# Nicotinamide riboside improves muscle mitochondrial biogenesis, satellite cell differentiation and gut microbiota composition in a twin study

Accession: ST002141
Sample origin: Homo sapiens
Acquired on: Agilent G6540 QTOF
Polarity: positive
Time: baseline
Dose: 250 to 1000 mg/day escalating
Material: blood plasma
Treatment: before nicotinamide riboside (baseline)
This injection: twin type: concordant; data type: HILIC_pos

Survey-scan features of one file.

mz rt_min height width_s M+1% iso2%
311.314 0.97 1.3e3 15 - -
430.318 0.97 6.1e2 3 - -
713.558 0.97 5.5e2 7 - -
330.228 0.98 2.4e3 4 - -
496.420 0.98 2.1e3 32 38 -
664.457 0.98 1.2e3 20 - -
157.134 0.98 9.0e2 2 - -
437.373 0.98 6.6e2 7 - -
372.274 0.98 6.2e2 14 - -
243.208 0.98 5.6e2 8 - -
156.113 0.98 5.3e2 9 - -
410.345 0.98 4.7e2 15 - -
129.138 0.98 4.5e2 4 - -
819.479 0.98 4.4e2 5 - -
750.550 0.98 4.0e2 7 - -
741.531 0.99 2.7e3 5 - -
331.236 0.99 2.0e3 4 - -
732.553 0.99 1.9e3 4 - -
1404.127 0.99 1.8e3 7 91 -
410.290 0.99 1.8e3 4 - -
226.178 0.99 1.2e3 3 - -
565.566 0.99 8.5e2 18 - -
165.071 0.99 6.9e2 4 - -
755.542 0.99 6.1e2 4 - -
214.180 0.99 6.0e2 5 - -
171.149 0.99 5.9e2 13 - -
793.467 0.99 5.3e2 4 - -
829.679 0.99 4.8e2 9 - -
1487.149 0.99 4.5e2 6 - -
802.493 0.99 4.3e2 10 - -
512.415 1.00 2.1e3 155 - -
380.337 1.00 2.0e3 38 - -
364.341 1.00 1.6e3 19 - -
201.047 1.00 1.5e3 4 - -
312.326 1.00 1.5e3 18 - -
428.336 1.00 1.4e3 4 - -
395.356 1.00 1.2e3 20 - -
590.450 1.00 9.2e2 4 - -
1402.116 1.00 8.1e2 3 61 -
557.445 1.00 7.7e2 35 - -
1485.130 1.00 5.9e2 7 - -
1461.136 1.00 5.7e2 8 85 96
240.232 1.00 5.2e2 4 - -
1392.126 1.00 4.5e2 6 - -
687.544 1.01 2.8e3 9 53 -
245.096 1.01 2.6e3 2 - -
540.447 1.01 1.9e3 40 - -
739.514 1.01 1.3e3 9 - -
100.112 1.01 1.0e3 5 - -
711.541 1.01 5.1e2 5 - -
308.187 1.02 1.9e3 4 - -
130.121 1.02 5.4e2 4 - -
743.531 1.02 4.6e2 7 - -
384.275 1.03 2.1e3 5 30 -
713.500 1.03 8.9e2 8 - -
398.375 1.03 7.8e2 11 - -
114.055 1.04 9.9e2 20 - -
322.283 1.04 5.4e2 6 - -
1378.110 1.05 1.0e3 5 86 36
420.223 1.05 8.6e2 4 - -
157.133 1.05 8.3e2 5 - -
394.208 1.06 9.2e2 7 - -
1376.093 1.06 7.8e2 6 87 -
105.033 1.06 6.3e2 4 - -
663.532 1.06 4.5e2 7 - -
356.191 1.07 1.7e3 4 - -
273.218 1.07 1.2e3 4 - -
792.460 1.07 7.1e2 5 - -
707.492 1.07 6.8e2 20 - -
242.223 1.07 6.3e2 5 - -
828.434 1.07 4.8e2 10 80 -
113.107 1.08 5.8e2 5 - -
356.075 1.08 4.8e2 6 - -
414.301 1.09 1.6e3 3 - -
248.168 1.09 1.5e3 4 - -
377.326 1.09 1.3e3 14 - -
408.330 1.09 7.5e2 9 - -
562.422 1.09 6.1e2 6 - -
714.501 1.09 5.8e2 9 - -
154.086 1.09 5.5e2 6 - -
243.206 1.09 5.3e2 13 - -
309.297 1.09 4.6e2 21 - -
203.061 1.09 4.5e2 3 - -
395.328 1.10 2.4e3 7 37 -
432.311 1.10 1.8e3 5 41 -
370.249 1.10 1.6e3 4 - -
377.188 1.10 1.5e3 4 - -
659.512 1.10 1.0e3 11 - -
199.083 1.10 9.2e2 10 - -
382.257 1.10 8.9e2 4 - -
331.230 1.10 7.3e2 3 - -
425.145 1.10 6.8e2 3 - -
289.293 1.10 6.0e2 10 - -
193.144 1.10 5.4e2 8 - -
340.349 1.10 5.3e2 3 - -
1351.078 1.10 4.8e2 5 - -
744.568 1.10 4.5e2 5 - -
226.159 1.11 1.6e3 10 - -
364.342 1.11 1.5e3 16 - -
697.525 1.11 1.3e3 10 56 -
351.328 1.11 7.9e2 5 - -
407.328 1.11 7.9e2 8 - -
796.615 1.11 6.8e2 4 - -
649.442 1.11 5.7e2 8 - -
440.384 1.11 5.0e2 11 - -
513.817 1.11 4.9e2 12 - -
745.593 1.11 4.7e2 9 - -
767.573 1.11 4.5e2 4 - -
131.162 1.11 4.1e2 7 - -
330.228 1.12 1.8e3 4 - -
633.496 1.12 1.1e3 7 - -
450.321 1.12 1.0e3 4 - -
281.223 1.12 7.4e2 4 - -
695.509 1.12 5.8e2 5 - -
245.093 1.13 1.2e3 4 - -
170.060 1.13 1.0e3 3 - -
262.254 1.13 5.6e2 12 - -
200.165 1.13 5.3e2 4 - -
306.171 1.13 4.9e2 3 - -
585.475 1.13 4.6e2 9 - -
243.134 1.13 4.3e2 6 - -
789.618 1.13 4.0e2 5 - -
164.103 1.14 2.2e3 3 - -
288.290 1.14 1.6e3 23 - -
226.182 1.14 7.9e2 8 - -
708.500 1.14 5.6e2 9 - -
145.984 1.14 5.4e2 13 - -
381.312 1.15 1.3e3 5 27 -
336.320 1.15 1.2e3 16 - -
372.273 1.15 5.2e2 12 - -
498.401 1.15 4.3e2 10 - -
434.782 1.15 4.1e2 2 - -
626.302 1.16 2.2e3 3 29 -
646.499 1.16 2.2e3 8 - -
391.345 1.16 7.8e2 15 - -
768.589 1.16 5.7e2 12 - -
634.492 1.16 5.4e2 6 - -
213.146 1.16 5.2e2 5 - -
153.066 1.16 5.1e2 6 - -
100.075 1.17 1.7e3 2 - -
297.253 1.17 1.2e3 4 - -
608.463 1.17 9.2e2 4 - -
174.149 1.17 8.8e2 3 - -
109.076 1.17 7.3e2 20 - -
391.340 1.17 7.0e2 19 - -
181.132 1.17 6.6e2 9 - -
74.095 1.17 5.8e2 4 - -
210.160 1.17 5.7e2 9 - -
590.321 1.17 5.2e2 5 - -
137.071 1.17 4.1e2 4 - -
566.322 1.18 1.7e3 5 - -
105.954 1.18 1.2e3 13 - -
181.061 1.18 9.2e2 2 - -
582.294 1.18 8.8e2 5 43 -
607.453 1.18 6.8e2 4 - -
195.185 1.18 6.4e2 18 - -
156.113 1.18 5.0e2 7 - -
89.060 1.18 4.5e2 8 - -
244.191 1.19 1.3e3 12 - -
346.260 1.19 1.2e3 6 - -
606.449 1.19 1.0e3 5 - -
328.214 1.19 6.8e2 6 - -
142.096 1.19 6.5e2 5 - -
428.383 1.19 5.9e2 17 - -
100.112 1.19 5.7e2 3 - -
633.231 1.19 5.5e2 3 - -
1113.684 1.19 5.0e2 4 - -
103.955 1.20 2.3e3 15 - -
676.286 1.20 1.1e3 4 - -
613.256 1.20 9.1e2 4 - -
617.465 1.20 8.8e2 9 - -
195.148 1.20 8.1e2 12 - -
282.279 1.20 7.6e2 15 - -
322.283 1.20 6.7e2 13 - -
213.196 1.20 5.4e2 7 - -
541.451 1.20 5.0e2 24 - -
562.326 1.21 1.4e3 6 44 -
402.283 1.21 1.0e3 6 - -
299.139 1.21 1.0e3 6 - -
1023.676 1.21 1.0e3 5 56 -
1092.703 1.21 8.8e2 4 - -
199.131 1.21 6.9e2 11 - -
567.324 1.21 6.0e2 4 - -
623.291 1.21 5.9e2 4 - -
688.519 1.21 4.8e2 13 - -
351.325 1.21 4.2e2 3 - -
1003.706 1.22 2.2e3 4 52 -
560.310 1.22 1.6e3 5 35 -
1025.691 1.22 6.9e2 3 83 -
322.287 1.22 6.3e2 15 - -
959.685 1.22 5.2e2 3 - -
340.350 1.22 4.8e2 4 - -
665.457 1.22 4.4e2 7 - -
454.373 1.22 4.2e2 5 - -
227.174 1.23 1.5e3 16 - -
732.344 1.23 1.3e3 4 - -
395.356 1.23 1.2e3 10 - -
578.416 1.23 9.5e2 7 44 -
580.432 1.23 9.2e2 6 - -
346.065 1.23 8.1e2 3 - -
